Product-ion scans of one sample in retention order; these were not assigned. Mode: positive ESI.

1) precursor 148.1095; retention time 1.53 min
(55.037 85); (65.020 102); (68.032 80); (77.021 48); (79.035 136); (80.030 352); (92.037 51); (94.045 162); (95.045 42); (105.051 93); (106.045 291); (107.050 124); (117.037 54); (119.052 104); (120.059 670); (121.066 64); (122.040 95); (122.075 1000); (123.077 204); (131.064 47); (132.058 49); (133.067 52)

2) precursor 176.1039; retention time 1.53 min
(67.035 49); (70.993 54); (71.030 44); (79.033 63); (94.045 44); (106.045 340); (108.064 33); (119.054 162); (120.059 167); (121.062 49); (131.065 86); (132.058 95); (133.064 232); (134.036 79); (134.075 56); (135.044 120); (136.059 71); (148.089 1000); (149.092 334); (158.072 37); (162.091 39); (163.074 34)

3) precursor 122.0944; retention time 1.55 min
(52.018 78); (53.032 371); (55.008 194); (55.046 150); (55.930 95); (67.049 118); (70.056 114); (77.030 267); (78.026 88); (79.031 165); (80.041 1000); (82.057 144); (82.068 167); (83.056 115); (93.047 184); (94.055 376); (95.051 253); (96.035 73); (96.067 99); (97.057 91); (105.062 113); (110.048 100)

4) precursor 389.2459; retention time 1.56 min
(81.024 737); (84.074 440); (88.014 466); (91.045 487); (93.048 475); (93.062 399); (97.015 731); (107.074 407); (121.059 841); (144.073 639); (148.064 792); (149.092 550); (157.053 628); (161.057 706); (162.076 407); (171.082 1000); (172.096 495); (184.050 486); (184.092 425); (245.155 654); (259.134 794); (261.086 565)

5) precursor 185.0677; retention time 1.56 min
(58.058 51); (77.030 48); (102.045 67); (105.057 69); (120.068 78); (121.052 40); (130.058 41); (132.065 40); (140.040 147); (143.141 47); (145.071 29); (146.069 29); (157.066 397); (158.060 60); (159.057 38); (160.097 50); (166.040 31); (167.050 1000); (168.053 268); (170.042 41); (171.073 65); (173.104 34)

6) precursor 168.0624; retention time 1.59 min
(59.070 246); (67.017 496); (79.002 294); (91.032 126); (93.055 278); (97.062 127); (98.059 231); (100.070 197); (102.057 128); (103.010 321); (106.060 191); (112.111 278); (115.091 235); (124.109 303); (125.068 367); (126.057 118); (141.019 112); (143.085 238); (144.079 225); (150.054 1000); (152.110 286); (155.019 147)

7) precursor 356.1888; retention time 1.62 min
(154.050 54); (180.065 57); (221.098 47); (227.117 56); (234.144 52); (239.085 68); (240.085 83); (244.099 47); (274.036 38); (294.089 34); (297.140 34); (312.026 48); (314.172 27); (321.148 62); (330.161 40); (330.209 27); (332.161 38); (338.169 42); (339.096 66); (339.193 38); (342.083 52); (356.191 1000)

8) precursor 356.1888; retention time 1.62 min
(81.028 262); (88.074 164); (95.082 162); (101.057 254); (180.169 180); (192.042 287); (192.150 177); (201.094 177); (210.084 218); (219.065 147); (219.108 157); (229.148 251); (232.122 218); (253.122 155); (280.103 155); (286.135 237); (295.115 227); (312.163 150); (314.184 182); (339.200 290); (340.144 195); (356.186 1000)

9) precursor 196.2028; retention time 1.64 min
(51.976 9); (55.052 16); (57.068 24); (91.050 24); (96.040 47); (98.015 29); (112.073 60); (123.039 32); (124.112 15); (128.046 44); (153.084 21); (154.151 18); (165.093 27); (168.029 26); (169.071 36); (169.098 12); (196.204 1000)

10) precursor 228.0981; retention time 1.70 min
(111.041 50); (117.944 38); (135.070 51); (153.074 28); (162.125 37); (167.084 17); (172.077 40); (175.008 53); (182.053 62); (182.088 39); (183.060 44); (184.076 16); (188.115 72); (194.981 71); (198.089 88); (210.053 183); (210.080 102); (211.095 27); (211.185 89); (213.063 39); (213.100 24); (228.098 1000)

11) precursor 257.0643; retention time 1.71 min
(86.092 438); (106.059 695); (140.067 583); (161.065 556); (161.100 882); (168.078 1000); (169.087 507); (173.104 495); (177.072 421); (186.090 494); (201.060 431); (204.096 435); (212.079 450); (212.922 558); (214.112 414); (215.073 665); (217.081 594); (230.110 443); (231.104 562); (239.079 919); (240.097 462); (257.061 758)

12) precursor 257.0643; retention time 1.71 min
(53.037 258); (59.045 243); (68.010 224); (69.071 248); (77.035 1000); (102.036 242); (105.069 496); (108.040 306); (115.050 222); (122.059 217); (135.054 206); (135.087 499); (143.071 338); (145.070 285); (146.078 240); (159.066 239); (162.071 213); (182.057 398); (184.097 203); (188.105 295); (189.044 299); (214.103 298)

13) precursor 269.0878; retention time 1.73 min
(57.031 127); (67.054 104); (71.049 114); (74.057 121); (78.031 110); (78.043 107); (79.053 117); (81.029 239); (91.051 143); (141.055 140); (167.059 1000); (169.071 173); (180.967 201); (185.070 137); (186.094 134); (191.127 149); (198.085 247); (214.081 176); (224.106 124); (224.937 129); (244.166 169); (258.092 111)

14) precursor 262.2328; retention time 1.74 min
(56.046 552); (59.072 418); (68.049 575); (73.032 600); (91.052 596); (110.093 1000); (113.060 431); (136.111 548); (138.088 454); (154.074 458); (163.068 517); (180.131 683); (194.095 404); (204.096 994); (209.119 635); (216.144 421); (218.146 728); (223.088 597); (232.150 661); (234.141 635); (245.138 534); (246.052 610)

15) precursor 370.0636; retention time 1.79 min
(81.029 77); (120.078 55); (144.042 36); (190.124 71); (213.162 38); (216.027 39); (229.128 143); (233.058 44); (233.119 43); (235.091 57); (252.085 44); (257.126 40); (259.137 73); (264.092 54); (285.112 42); (317.086 99); (326.102 38); (338.149 82); (338.170 50); (341.191 68); (353.148 71); (370.065 1000)

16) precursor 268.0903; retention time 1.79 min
(86.056 22); (123.089 25); (148.099 8); (149.047 17); (152.050 22); (154.091 8); (158.053 22); (200.102 21); (202.096 14); (222.164 6); (223.134 6); (240.134 5); (241.078 12); (243.155 11); (252.074 30); (252.133 35); (253.045 9); (253.163 15); (268.092 1000)

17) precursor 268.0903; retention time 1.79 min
(82.068 279); (83.065 171); (91.054 290); (95.084 108); (105.070 294); (117.066 250); (123.089 142); (151.034 198); (152.050 204); (165.064 141); (174.084 92); (182.983 136); (201.100 90); (209.056 196); (209.085 170); (226.120 177); (240.138 91); (241.082 214); (251.113 176); (252.134 510); (253.088 195); (268.092 1000)

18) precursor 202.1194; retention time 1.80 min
(77.039 115); (84.956 247); (91.050 135); (109.066 132); (110.096 178); (120.078 463); (121.076 175); (122.096 138); (147.094 110); (148.077 328); (149.102 176); (151.008 371); (156.041 157); (157.078 139); (159.062 215); (160.076 218); (161.079 291); (163.984 285); (174.130 182); (176.028 68); (186.137 203); (202.122 1000)

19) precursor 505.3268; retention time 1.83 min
(77.967 52); (81.034 104); (82.025 63); (83.087 32); (118.082 43); (132.044 56); (140.068 39); (151.125 45); (186.066 46); (204.042 33); (251.147 55); (270.088 36); (271.068 38); (273.137 59); (297.170 40); (322.087 47); (326.121 35); (335.187 48); (340.188 33); (376.095 31); (488.209 38); (505.331 1000)

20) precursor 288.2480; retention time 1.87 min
(57.032 740); (115.083 258); (120.043 480); (123.043 221); (131.088 221); (153.093 399); (159.119 212); (169.048 248); (179.029 373); (181.107 225); (200.106 440); (202.028 200); (215.179 306); (234.122 315); (243.243 284); (246.011 220); (246.183 188); (257.112 266); (263.044 454); (263.145 455); (272.031 266); (288.252 1000)

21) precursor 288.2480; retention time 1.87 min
(59.046 627); (62.978 483); (69.072 604); (79.051 466); (87.041 492); (88.044 614); (105.066 739); (121.062 498); (121.100 503); (132.038 473); (136.006 435); (154.156 441); (158.099 526); (162.077 416); (177.100 611); (178.164 464); (194.133 503); (218.061 446); (223.085 783); (228.230 941); (264.115 408); (288.250 1000)

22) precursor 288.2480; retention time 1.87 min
(56.048 483); (57.068 708); (87.043 402); (92.049 648); (93.067 625); (95.058 445); (96.084 452); (118.063 1000); (119.085 430); (122.060 461); (130.068 412); (134.057 369); (135.092 953); (154.156 640); (157.075 477); (160.036 408); (162.066 378); (178.062 377); (189.061 493); (189.148 484); (200.101 520); (216.079 411)

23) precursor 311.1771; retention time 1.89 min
(81.034 128); (105.068 136); (127.054 68); (146.094 98); (163.117 65); (177.112 68); (181.117 91); (191.073 71); (199.129 62); (200.065 75); (205.087 66); (209.055 79); (224.137 67); (238.078 69); (241.054 80); (248.139 76); (257.110 105); (265.098 72); (269.136 126); (283.206 93); (295.142 98); (311.180 1000)

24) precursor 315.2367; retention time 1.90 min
(69.031 373); (111.080 313); (152.077 347); (159.088 372); (161.066 1000); (167.101 465); (190.047 419); (192.179 644); (209.087 379); (212.130 436); (228.098 375); (230.078 288); (254.158 341); (256.258 388); (257.147 397); (260.090 350); (272.121 390); (273.143 698); (277.060 358); (288.175 489); (289.156 281); (298.086 683)

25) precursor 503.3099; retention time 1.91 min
(147.088 48); (148.070 31); (157.120 40); (225.065 39); (246.237 40); (262.124 30); (267.085 48); (284.085 29); (292.058 31); (308.085 37); (322.026 59); (352.240 31); (370.145 43); (375.084 41); (377.021 38); (405.176 38); (419.139 35); (434.255 34); (445.236 43); (454.241 30); (485.212 31); (503.316 1000)

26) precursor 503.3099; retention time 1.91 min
(112.082 41); (177.109 37); (190.056 37); (198.085 35); (208.154 47); (258.070 43); (263.089 39); (275.049 40); (276.163 40); (293.098 37); (310.138 35); (316.111 36); (320.080 35); (341.146 35); (346.193 49); (367.150 36); (371.145 43); (386.148 35); (390.106 36); (475.155 36); (476.237 35); (503.315 1000)

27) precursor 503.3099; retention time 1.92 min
(81.032 113); (83.047 54); (89.057 72); (91.024 59); (98.064 47); (105.066 43); (109.100 78); (141.107 97); (160.034 52); (164.110 98); (201.071 60); (212.103 58); (216.099 49); (289.095 58); (329.076 56); (339.164 52); (353.080 44); (354.126 78); (377.213 58); (390.234 49); (461.265 156); (503.314 1000)

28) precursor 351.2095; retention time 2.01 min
(69.069 602); (74.093 673); (81.065 598); (109.052 496); (111.023 626); (122.105 365); (127.039 288); (128.057 410); (136.075 1000); (137.077 437); (138.050 170); (145.078 699); (162.126 493); (187.103 179); (194.110 229); (195.118 501); (254.131 260); (262.058 578); (289.032 174); (307.183 325); (313.001 356); (327.075 566)

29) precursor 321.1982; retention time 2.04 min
(99.046 476); (126.098 1000); (155.818 106); (280.155 688); (291.194 390); (292.867 162); (295.173 362); (296.124 165); (296.159 183); (306.037 232); (306.108 263); (306.239 261)

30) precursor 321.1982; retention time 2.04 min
(53.937 67); (81.036 136); (91.057 225); (95.058 75); (105.069 126); (125.100 248); (130.065 94); (150.108 100); (152.069 70); (155.072 73); (163.109 84); (167.082 142); (168.061 61); (223.049 207); (241.171 73); (248.138 72); (262.211 201); (275.171 84); (276.135 122); (276.216 146); (293.215 87); (321.202 1000)

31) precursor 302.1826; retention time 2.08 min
(55.054 31); (57.069 118); (71.087 25); (77.037 30); (81.067 39); (84.042 25); (105.068 32); (128.059 73); (129.068 67); (154.065 97); (190.118 24); (200.102 35); (204.092 25); (216.166 28); (217.088 33); (218.096 25); (232.111 1000); (233.115 229); (234.119 43); (248.126 26); (248.159 24); (260.143 26)

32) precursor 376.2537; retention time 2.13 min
(57.070 1000); (58.071 117); (95.053 40); (101.016 86); (105.071 94); (106.039 45); (125.067 123); (160.109 40); (162.093 57); (185.076 96); (209.128 66); (212.102 52); (218.123 73); (222.967 40); (228.101 49); (253.181 42); (260.142 54); (275.170 84); (276.174 48); (292.201 68); (313.086 55); (352.110 95)

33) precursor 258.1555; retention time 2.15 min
(71.088 28); (83.087 61); (109.063 15); (137.138 43); (145.107 36); (168.149 32); (176.082 87); (187.084 29); (188.083 42); (190.066 34); (203.055 18); (218.859 44); (241.123 37); (258.159 1000)

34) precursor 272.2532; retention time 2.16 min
(57.033 417); (57.072 367); (58.071 514); (71.083 261); (87.053 279); (88.073 362); (99.080 696); (104.025 823); (104.068 1000); (152.074 516); (157.027 429); (158.062 437); (174.087 261); (180.094 188); (205.136 290); (212.229 371); (216.124 191); (219.207 358); (247.114 351); (247.180 368); (257.799 224); (260.078 412)

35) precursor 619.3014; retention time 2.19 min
(111.007 31); (194.113 39); (228.236 18); (243.075 64); (421.316 21); (494.587 77); (599.384 43); (604.065 13); (615.628 8); (617.682 12); (617.717 6); (619.306 1000)

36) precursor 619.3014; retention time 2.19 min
(105.070 53); (178.086 31); (196.057 37); (216.047 63); (223.090 60); (233.183 21); (239.081 30); (277.156 19); (310.193 50); (332.203 32); (363.107 34); (448.166 26); (451.248 44); (461.218 36); (475.156 22); (513.212 42); (523.241 28); (546.586 54); (552.218 46); (561.363 24); (604.222 34); (619.305 1000)

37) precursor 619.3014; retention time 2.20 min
(62.984 51); (81.039 57); (87.042 94); (90.975 49); (116.059 63); (124.080 98); (125.092 71); (147.087 72); (161.014 59); (162.092 49); (168.035 60); (202.092 103); (242.073 55); (242.279 73); (266.156 63); (272.105 52); (284.295 80); (287.119 52); (314.149 48); (334.197 109); (499.354 246); (619.305 1000)

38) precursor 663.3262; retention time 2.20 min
(221.074 60); (270.055 30); (274.128 29); (290.097 27); (316.148 50); (319.123 44); (324.321 34); (385.140 37); (399.075 53); (444.042 47); (453.247 18); (522.458 52); (525.421 15); (551.316 22); (564.283 21); (565.500 57); (601.096 49); (605.257 41); (607.378 47); (638.573 57); (659.432 31); (663.330 1000)

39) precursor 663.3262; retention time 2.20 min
(57.033 100); (115.080 70); (196.105 111); (270.128 69); (271.318 84); (287.132 110); (297.131 128); (327.197 81); (361.166 62); (368.152 62); (377.228 99); (414.236 116); (450.239 70); (456.132 79); (496.252 71); (496.302 61); (515.299 88); (523.470 94); (524.460 113); (578.113 95); (646.251 100); (663.333 1000)

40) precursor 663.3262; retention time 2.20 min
(59.046 306); (59.058 357); (89.062 178); (135.056 120); (190.076 128); (227.208 121); (261.023 160); (261.096 133); (323.223 112); (330.200 152); (338.070 98); (340.102 290); (358.150 169); (426.181 99); (439.210 124); (440.225 152); (524.547 110); (527.235 137); (543.380 265); (630.323 98); (649.454 98); (663.328 1000)

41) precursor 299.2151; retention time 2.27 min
(146.959 10); (159.077 18); (282.279 32); (283.039 21); (299.219 1000)

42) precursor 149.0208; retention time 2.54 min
(65.056 1000); (66.059 110); (93.054 613); (121.011 54); (121.050 449); (122.052 81)

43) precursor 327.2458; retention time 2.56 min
(239.167 1000)

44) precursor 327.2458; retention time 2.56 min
(74.083 608); (106.108 1000); (133.106 116); (172.197 323); (238.281 522); (267.143 888); (268.319 763); (270.991 798); (310.722 295); (311.336 725); (312.344 280)

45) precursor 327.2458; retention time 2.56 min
(57.087 650); (70.085 781); (88.093 1000); (119.105 335); (179.116 57); (255.094 312); (271.161 517); (297.057 397); (302.145 357); (312.079 404)

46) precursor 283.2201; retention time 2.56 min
(62.078 1000); (88.096 367); (175.173 719)

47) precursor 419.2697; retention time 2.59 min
(99.112 61); (133.087 46); (138.126 22); (151.093 35); (159.198 9); (177.108 15); (239.148 64); (254.241 27); (284.284 34); (292.125 18); (292.149 31); (304.120 30); (307.112 50); (326.259 27); (362.224 16); (374.307 9); (385.250 7); (392.291 12); (393.327 14); (416.969 10); (419.273 1000)

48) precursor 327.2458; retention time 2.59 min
(171.097 32); (192.021 40); (221.130 25); (228.130 18); (243.170 6); (248.249 26); (274.172 11); (283.167 13); (310.309 224); (311.309 125); (327.248 1000)

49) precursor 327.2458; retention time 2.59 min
(57.070 63); (81.031 19); (89.058 19); (95.079 32); (97.061 43); (97.098 43); (100.110 63); (118.081 58); (133.081 36); (196.028 22); (201.124 24); (212.230 43); (213.231 28); (256.269 38); (282.316 21); (284.137 47); (303.086 32); (310.311 506); (311.197 18); (311.310 81); (312.323 50); (327.246 1000)

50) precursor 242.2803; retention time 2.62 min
(57.069 1000); (58.074 218); (65.037 219); (83.052 90); (110.060 107); (119.083 52); (143.069 125); (209.082 49)

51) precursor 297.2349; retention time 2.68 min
(60.058 421); (71.070 305); (112.121 182); (117.108 1000); (127.023 737); (191.116 926); (228.069 526); (240.227 219); (255.125 580); (279.161 251)

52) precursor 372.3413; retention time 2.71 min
(87.045 830); (88.051 49); (88.076 66); (89.050 32); (102.093 39); (135.141 29); (170.116 28); (183.114 29); (189.171 96); (216.062 36); (220.074 51); (240.243 34); (249.107 28); (283.264 93); (284.267 67); (286.309 141); (302.189 67); (312.325 332); (313.327 171); (320.304 25); (329.136 25); (372.346 1000)

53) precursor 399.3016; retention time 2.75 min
(129.090 17); (135.040 9); (139.031 14); (157.124 9); (159.890 8); (186.097 5); (218.081 9); (221.172 23); (225.178 32); (264.988 11); (284.262 13); (302.296 12); (356.291 6); (371.230 15); (382.325 5); (383.422 22); (399.307 1000)

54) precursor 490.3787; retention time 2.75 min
(57.071 637); (71.083 267); (119.041 1000); (129.985 144); (133.082 296); (311.208 302); (355.266 196); (357.146 299); (371.266 227); (373.298 204); (375.244 142); (402.975 366); (449.208 740); (456.127 360); (457.268 348); (457.318 670); (458.229 288); (459.217 450); (487.910 463); (487.950 275); (487.985 269)

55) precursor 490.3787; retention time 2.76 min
(57.067 476); (60.042 610); (69.070 570); (81.072 1000); (121.099 332); (123.084 372); (128.058 672); (134.054 491); (135.052 653); (228.232 922); (229.104 436); (230.084 378); (234.087 481); (280.085 318); (325.240 397); (329.186 335); (370.230 325); (373.311 365); (391.329 411); (393.312 408); (418.340 631); (490.385 802)

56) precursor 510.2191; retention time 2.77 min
(87.044 208); (168.122 321); (413.137 1000); (437.731 600)

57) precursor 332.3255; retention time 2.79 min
(58.063 60); (59.068 22); (112.072 21); (117.067 23); (119.085 1000); (120.088 82); (136.107 22); (212.234 195); (213.239 28); (332.329 162)

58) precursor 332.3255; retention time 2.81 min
(58.065 54); (82.062 39); (91.051 43); (109.073 161); (113.884 40); (117.068 79); (119.085 1000); (130.061 111); (173.128 48); (197.891 40); (212.237 399); (213.237 46); (219.211 71); (265.207 69); (314.242 46); (316.305 55); (318.135 54); (326.909 37)

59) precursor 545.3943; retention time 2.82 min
(71.049 280); (83.047 129); (107.090 120); (111.120 250); (136.086 161); (149.129 167); (174.087 172); (175.081 204); (210.181 445); (227.218 132); (243.178 256); (245.134 301); (283.276 174); (303.222 123); (305.058 120); (313.270 165); (409.268 128); (488.216 121); (514.256 152); (529.200 158); (530.484 251); (545.401 1000)

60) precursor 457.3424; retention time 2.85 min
(71.080 189); (137.057 430); (140.073 237); (179.105 64); (189.161 36); (195.100 96); (209.963 190); (291.241 128); (320.253 158); (351.248 315); (383.291 76); (406.103 23); (410.351 105); (432.179 212); (457.342 1000)

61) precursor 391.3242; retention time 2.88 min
(69.951 9); (81.018 119); (83.084 52); (110.044 25); (113.130 40); (120.989 10); (219.145 45); (249.205 60); (262.181 49); (263.745 9); (375.313 18); (391.328 1000)

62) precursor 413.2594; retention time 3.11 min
(189.023 1000); (282.266 352); (302.153 415)

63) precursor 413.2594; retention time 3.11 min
(69.069 630); (246.113 142); (257.264 790); (301.137 1000); (302.143 877)

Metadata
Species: Antarctic bacteria
Mass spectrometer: Agilent QTOF
Preparation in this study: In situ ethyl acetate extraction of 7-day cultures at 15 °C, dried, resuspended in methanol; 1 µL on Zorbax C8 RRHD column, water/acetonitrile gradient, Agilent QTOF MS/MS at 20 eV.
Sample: medium: M2; treatment: untreated control
Title: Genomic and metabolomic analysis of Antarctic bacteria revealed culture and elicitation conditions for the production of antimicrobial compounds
